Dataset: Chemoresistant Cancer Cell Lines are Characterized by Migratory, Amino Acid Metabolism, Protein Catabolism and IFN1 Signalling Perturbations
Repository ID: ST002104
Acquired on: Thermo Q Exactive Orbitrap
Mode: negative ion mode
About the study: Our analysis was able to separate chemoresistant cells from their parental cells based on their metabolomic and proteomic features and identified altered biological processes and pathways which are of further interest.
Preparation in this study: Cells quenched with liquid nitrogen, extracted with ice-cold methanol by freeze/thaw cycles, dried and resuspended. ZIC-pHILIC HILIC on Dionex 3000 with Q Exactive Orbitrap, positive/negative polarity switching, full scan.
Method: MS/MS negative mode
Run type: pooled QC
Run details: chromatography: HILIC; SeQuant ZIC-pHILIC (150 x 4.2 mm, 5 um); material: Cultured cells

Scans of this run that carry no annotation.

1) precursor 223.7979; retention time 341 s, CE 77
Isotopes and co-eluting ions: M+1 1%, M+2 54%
peak_list = {123.9018: 962, 125.8995: 999, 127.8970: 44, 134.8650: 28, 223.7982: 53}

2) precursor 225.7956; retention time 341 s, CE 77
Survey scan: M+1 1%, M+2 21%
peak_list = {123.9018: 228, 125.8996: 999, 126.9029: 20, 127.8972: 251, 136.8628: 22, 225.7953: 52}

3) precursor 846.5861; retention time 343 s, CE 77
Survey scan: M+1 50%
peak_list = {71.0138: 40, 78.9589: 999, 92.0675: 65, 125.0008: 146, 134.9848: 25, 152.9954: 69, 163.0161: 26, 179.0110: 26, 281.2480: 526, 282.2513: 87}

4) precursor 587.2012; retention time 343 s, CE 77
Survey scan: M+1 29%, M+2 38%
peak_list = {54.9541: 58, 78.9591: 78, 88.9600: 55, 92.0663: 301, 114.9362: 102, 116.9342: 94, 132.8676: 234, 134.8651: 999, 136.8629: 69, 151.9735: 60, 332.7384: 70, 403.9669: 59}

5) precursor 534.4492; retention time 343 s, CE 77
peak_list = {61.0242: 27, 65.9108: 29, 66.9591: 188, 82.9540: 999, 92.0642: 118, 92.0707: 124, 132.8677: 124, 134.8652: 353, 136.8625: 223, 138.8597: 33, 405.7516: 33, 461.9344: 31}

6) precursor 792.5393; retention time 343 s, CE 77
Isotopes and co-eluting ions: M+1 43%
peak_list = {78.9588: 999, 125.0009: 66, 253.2166: 105, 255.2327: 162, 281.2470: 47, 624.9996: 35}

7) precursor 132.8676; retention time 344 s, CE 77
peak_list = {132.8676: 999}

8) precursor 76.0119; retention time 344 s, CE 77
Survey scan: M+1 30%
peak_list = {50.7128: 800, 51.5786: 755, 63.6695: 818, 64.2708: 999}

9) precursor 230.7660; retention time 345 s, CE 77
peak_list = {132.8676: 999}

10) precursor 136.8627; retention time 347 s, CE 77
peak_list = {92.0659: 7, 96.9357: 8, 136.8625: 999}

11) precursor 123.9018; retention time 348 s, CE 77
peak_list = {123.9018: 999}

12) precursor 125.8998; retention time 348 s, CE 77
peak_list = {92.0641: 6, 125.8995: 999}

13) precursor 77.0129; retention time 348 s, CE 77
peak_list = {53.0441: 246, 59.9671: 520, 61.2986: 225, 65.3388: 269, 77.0129: 999}

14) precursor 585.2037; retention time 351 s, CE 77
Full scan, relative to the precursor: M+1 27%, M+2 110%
peak_list = {78.9585: 108, 92.0643: 180, 92.0703: 179, 94.9363: 70, 114.9359: 273, 116.9342: 271, 132.8676: 999, 134.8651: 222, 174.1494: 64, 205.8663: 95}

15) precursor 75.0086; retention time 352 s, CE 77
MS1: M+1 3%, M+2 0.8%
peak_list = {50.7652: 104, 53.1530: 104, 55.4969: 115, 67.3946: 135, 75.0087: 999}

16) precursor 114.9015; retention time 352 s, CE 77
peak_list = {63.8976: 8, 68.9956: 43, 69.9989: 31, 97.8982: 11, 114.9015: 999}

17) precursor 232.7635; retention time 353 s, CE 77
peak_list = {92.0682: 24, 132.8676: 713, 134.8651: 999}

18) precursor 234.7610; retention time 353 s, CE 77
peak_list = {132.8676: 151, 134.8651: 999, 136.8625: 439}

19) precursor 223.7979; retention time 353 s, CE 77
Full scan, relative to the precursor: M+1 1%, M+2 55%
peak_list = {123.9018: 999, 124.9051: 25, 125.8995: 959, 127.8971: 41, 134.8651: 30, 223.7975: 62}

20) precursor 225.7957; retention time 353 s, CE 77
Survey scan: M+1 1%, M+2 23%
peak_list = {83.0501: 21, 123.9018: 262, 125.8996: 999, 126.9029: 22, 127.8971: 268, 134.8649: 28, 225.7958: 42}

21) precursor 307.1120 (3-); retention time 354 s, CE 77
peak_list = {82.0172: 41, 83.0248: 27, 91.0550: 37, 92.0679: 45, 114.9361: 999, 115.9397: 33, 116.9342: 297, 117.0342: 33, 123.9018: 374, 125.8996: 119, 137.0716: 74, 205.8667: 65, 212.8344: 672, 212.8550: 30, 213.8374: 20, 214.8323: 303, 216.8304: 40, 229.1344: 195, 230.1371: 30}

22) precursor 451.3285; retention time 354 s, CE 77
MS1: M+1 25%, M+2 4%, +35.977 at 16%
peak_list = {79.9573: 490, 81.0344: 999, 83.0501: 447, 137.0670: 274, 145.1338: 293, 154.1451: 263, 173.0901: 299, 179.8810: 283, 247.2444: 425, 423.2699: 312, 451.3280: 546}

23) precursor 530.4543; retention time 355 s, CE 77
peak_list = {55.0669: 20, 92.0652: 84, 132.8676: 729, 134.8651: 999, 136.8625: 311, 214.2708: 26, 232.7630: 78, 234.7602: 76, 249.9363: 24}

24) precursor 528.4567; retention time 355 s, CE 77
peak_list = {59.0032: 25, 79.9576: 28, 92.0655: 119, 119.0360: 25, 123.9127: 25, 132.8676: 999, 134.8651: 827, 136.8624: 85, 230.7661: 42, 232.7625: 69, 246.0488: 29, 270.1792: 25}

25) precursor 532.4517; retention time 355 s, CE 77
peak_list = {92.0646: 170, 92.0711: 110, 132.8676: 472, 134.8651: 999, 136.8625: 467, 234.7605: 124, 397.1849: 42, 473.5329: 33}

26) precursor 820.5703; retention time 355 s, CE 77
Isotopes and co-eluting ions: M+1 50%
peak_list = {71.0136: 41, 78.9589: 999, 92.0690: 45, 125.0006: 113, 152.9958: 52, 255.2328: 243, 256.2357: 33, 281.2479: 228, 282.2518: 56}

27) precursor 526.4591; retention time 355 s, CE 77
peak_list = {76.0857: 34, 78.9590: 35, 132.8676: 999, 134.8652: 395, 230.7651: 48, 232.7629: 47, 261.9919: 33, 330.1855: 35, 352.1975: 39, 506.8295: 35}

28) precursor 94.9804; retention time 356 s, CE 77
peak_list = {59.9671: 43, 75.9620: 69, 76.9699: 999, 77.9694: 60, 94.9804: 474}

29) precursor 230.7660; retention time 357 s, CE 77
peak_list = {132.8676: 999, 134.8656: 29}

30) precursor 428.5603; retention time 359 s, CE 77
peak_list = {59.9428: 42, 92.0687: 61, 132.8677: 999, 134.8651: 569, 207.7784: 52, 231.9980: 54, 254.1626: 57, 325.1549: 62, 326.6609: 66, 342.1552: 59}
